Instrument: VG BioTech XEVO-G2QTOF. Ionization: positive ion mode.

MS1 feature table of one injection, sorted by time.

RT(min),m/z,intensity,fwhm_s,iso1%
7.61,184.986,3.2e2,7,-
7.62,150.026,8.4e2,2,-
7.62,139.987,4.4e2,5,-
7.63,178.059,6.6e2,5,-
7.63,169.980,4.0e2,2,-
7.63,156.990,3.5e2,1,-
7.64,245.080,6.5e2,1,-
7.65,110.020,6.0e2,2,-
7.66,169.976,4.8e2,2,-
7.66,316.284,6.5e2,2,-
7.66,112.021,3.5e2,1,-
7.66,154.992,3.2e2,2,-
7.66,186.954,5.7e2,1,-
7.67,158.958,4.9e2,1,-
7.67,158.967,4.2e2,1,-
7.67,112.018,5.9e2,2,-
7.70,111.521,3.5e2,1,-
7.70,293.223,7.6e2,1,-
7.71,158.958,6.7e2,1,-
7.71,128.951,3.0e2,3,-
7.72,316.287,3.6e2,1,-
7.72,89.509,2.9e2,1,-
7.72,154.990,3.0e2,2,-
7.74,186.954,4.8e2,2,-
7.75,139.990,4.9e2,1,-
7.75,184.987,2.9e2,1,-
7.76,169.978,3.9e2,1,-
7.76,293.221,3.9e2,1,-
7.77,184.985,3.6e2,2,-
7.78,112.018,5.9e2,1,-
7.78,172.168,3.4e2,1,-
7.78,169.978,4.7e2,1,-
7.79,156.990,3.0e2,1,-
7.79,154.989,3.8e2,3,-
7.79,186.956,5.9e2,1,-
7.79,110.018,4.1e2,2,-
7.79,169.974,3.4e2,2,-
7.82,141.982,3.0e2,1,-
7.83,186.955,4.5e2,1,-
7.83,110.020,5.5e2,2,-
7.85,186.958,5.9e2,1,-
7.85,199.186,4.6e2,1,-
7.85,158.959,5.9e2,1,-
7.86,90.507,3.6e2,1,-
7.86,141.986,3.2e2,1,-
7.86,184.984,4.0e2,1,-
7.86,112.015,4.2e2,1,-
7.87,110.021,4.0e2,1,-
7.87,154.992,3.1e2,1,-
7.88,199.182,3.2e2,1,-
7.89,128.953,3.1e2,1,-
7.89,130.966,3.6e2,3,-
7.89,128.951,3.3e2,1,-
7.90,199.179,5.2e2,1,-
7.90,186.955,5.1e2,3,-
7.91,110.023,3.6e2,1,-
7.93,111.525,2.9e2,0,-
7.93,112.018,7.6e2,4,-
7.94,110.020,5.7e2,1,-
7.94,90.508,3.0e2,1,-
7.94,139.990,4.5e2,0,13
7.94,184.987,3.0e2,2,-
7.95,154.991,3.3e2,1,-
7.95,141.982,3.2e2,1,-
7.96,318.297,4.1e2,2,-
7.96,139.987,5.2e2,3,-
7.97,169.978,5.0e2,1,-
7.97,318.301,4.7e2,2,-
7.97,112.018,6.4e2,2,-
8.00,182.986,3.1e2,4,-
8.01,186.957,5.5e2,1,-
8.03,154.991,3.5e2,1,-
8.04,111.522,3.5e2,1,-
8.04,139.988,6.9e2,2,-
8.05,110.020,5.0e2,6,-
8.06,186.955,4.4e2,2,-
8.07,184.982,3.1e2,1,-
8.07,194.118,4.6e2,2,-
8.08,169.975,3.8e2,1,-
8.11,186.958,3.4e2,2,-
8.11,110.020,5.3e2,4,-
8.11,169.977,3.8e2,2,-
8.12,90.509,4.5e2,1,-
8.14,141.983,3.4e2,1,-
8.14,154.991,3.2e2,1,-
8.15,158.966,4.6e2,2,-
8.15,128.950,3.1e2,1,-
8.15,279.095,2.9e2,1,-
8.15,186.954,4.1e2,1,-
8.16,112.018,6.6e2,6,-
8.17,158.961,6.5e2,1,-
8.17,111.521,3.1e2,0,-
8.18,110.021,5.6e2,1,-
8.18,186.955,3.9e2,3,23
8.18,141.982,3.2e2,1,-
8.19,111.520,2.9e2,0,-
8.21,90.507,3.3e2,1,-
8.22,184.984,4.0e2,1,-
8.22,182.987,3.2e2,1,-
8.24,279.092,2.9e2,1,-
